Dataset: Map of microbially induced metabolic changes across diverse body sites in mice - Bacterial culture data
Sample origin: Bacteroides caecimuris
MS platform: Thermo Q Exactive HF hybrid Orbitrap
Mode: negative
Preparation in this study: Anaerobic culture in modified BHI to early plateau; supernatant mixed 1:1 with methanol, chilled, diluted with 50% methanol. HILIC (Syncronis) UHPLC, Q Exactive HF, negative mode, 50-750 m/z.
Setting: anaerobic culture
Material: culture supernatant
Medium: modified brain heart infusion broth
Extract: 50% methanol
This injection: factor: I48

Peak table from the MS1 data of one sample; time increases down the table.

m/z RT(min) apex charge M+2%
340.165 0.70 1.4e4 - -
176.071 0.70 1.4e4 - -
271.784 0.70 1.3e4 - -
202.881 0.70 1.3e4 - -
235.819 0.71 1.1e5 - -
107.956 0.71 1.0e5 - -
273.901 0.71 6.5e4 - -
153.868 0.71 5.9e4 - -
100.952 0.71 5.2e4 - -
100.914 0.71 5.0e4 - -
253.793 0.71 4.8e4 - -
232.824 0.71 4.1e4 - -
102.937 0.71 3.9e4 - -
61.988 0.71 3.5e4 - -
334.743 0.71 3.5e4 1 30
139.001 0.71 3.1e4 - -
255.790 0.71 3.1e4 - -
237.816 0.71 2.6e4 - -
353.717 0.71 2.3e4 1 68
100.926 0.71 2.3e4 - -
269.787 0.71 2.2e4 - -
121.004 0.71 2.2e4 - -
144.955 0.71 2.2e4 - -
119.907 0.71 1.9e4 - -
219.832 0.71 1.8e4 - -
290.852 0.71 1.7e4 - -
263.771 0.71 1.6e4 - -
380.712 0.71 1.5e4 - -
218.824 0.71 1.5e4 - -
369.712 0.71 1.4e4 - -
261.774 0.71 1.3e4 - -
98.949 0.73 1.2e5 - -
198.863 0.73 8.8e4 - -
194.905 0.73 7.6e4 - -
245.847 0.73 6.1e4 - -
232.931 0.73 4.4e4 1 -
202.856 0.73 3.9e4 - -
100.945 0.73 3.3e4 - -
205.914 0.73 2.8e4 - -
242.853 0.73 2.8e4 - -
218.816 0.73 2.0e4 - -
220.813 0.73 1.8e4 - -
307.879 0.73 1.8e4 1 -
229.936 0.73 1.8e4 - -
106.986 0.73 1.7e4 - -
291.784 0.73 1.6e4 - -
300.782 0.73 1.5e4 1 -
293.781 0.73 1.3e4 - -
114.934 0.74 1.0e5 - -
187.941 0.74 1.0e5 - -
157.900 0.74 8.6e4 1 -
94.004 0.74 7.9e4 - -
118.926 0.74 5.2e4 - -
399.699 0.74 4.1e4 - -
176.874 0.74 2.7e4 - -
400.700 0.74 1.9e4 1 -
230.868 0.74 1.7e4 - -
269.044 0.74 1.4e4 - -
131.944 0.74 1.4e4 - -
416.702 0.75 2.3e4 - -
186.924 0.75 2.0e4 - -
140.931 0.75 1.7e4 - -
417.702 0.75 1.3e4 - -
226.829 0.76 4.7e4 - -
316.777 0.78 5.1e4 1 7
217.853 0.78 3.8e4 1 -
57.975 0.78 1.9e4 - -
214.858 0.78 1.7e4 - -
183.897 0.79 8.9e4 - -
275.832 0.79 7.8e4 - -
185.895 0.79 3.6e4 - -
137.904 0.79 3.5e4 - -
277.830 0.79 3.5e4 - -
185.894 0.79 2.7e4 - -
206.903 0.79 2.5e4 - -
299.775 0.79 2.1e4 1 -
61.988 0.80 1.0e5 - -
178.880 0.80 8.1e4 - -
318.736 0.80 7.1e4 - -
157.871 0.80 6.8e4 - -
249.807 0.80 6.4e4 - -
121.913 0.80 4.5e4 - -
226.801 0.80 3.7e4 - -
180.878 0.80 3.4e4 - -
129.936 0.80 3.0e4 - -
190.842 0.80 2.6e4 - -
231.032 0.80 2.5e4 - -
136.862 0.80 2.3e4 - -
234.831 0.80 2.3e4 - -
226.799 0.80 2.1e4 - -
98.906 0.80 1.9e4 - -
123.911 0.80 1.8e4 - -
228.797 0.80 1.7e4 - -
161.913 0.80 1.7e4 - -
275.993 0.80 1.5e4 - -
174.925 0.80 1.4e4 - -
245.003 0.80 1.4e4 - -
277.019 0.80 1.3e4 - -
217.016 0.81 1.1e5 - -
108.935 0.81 8.4e4 - -
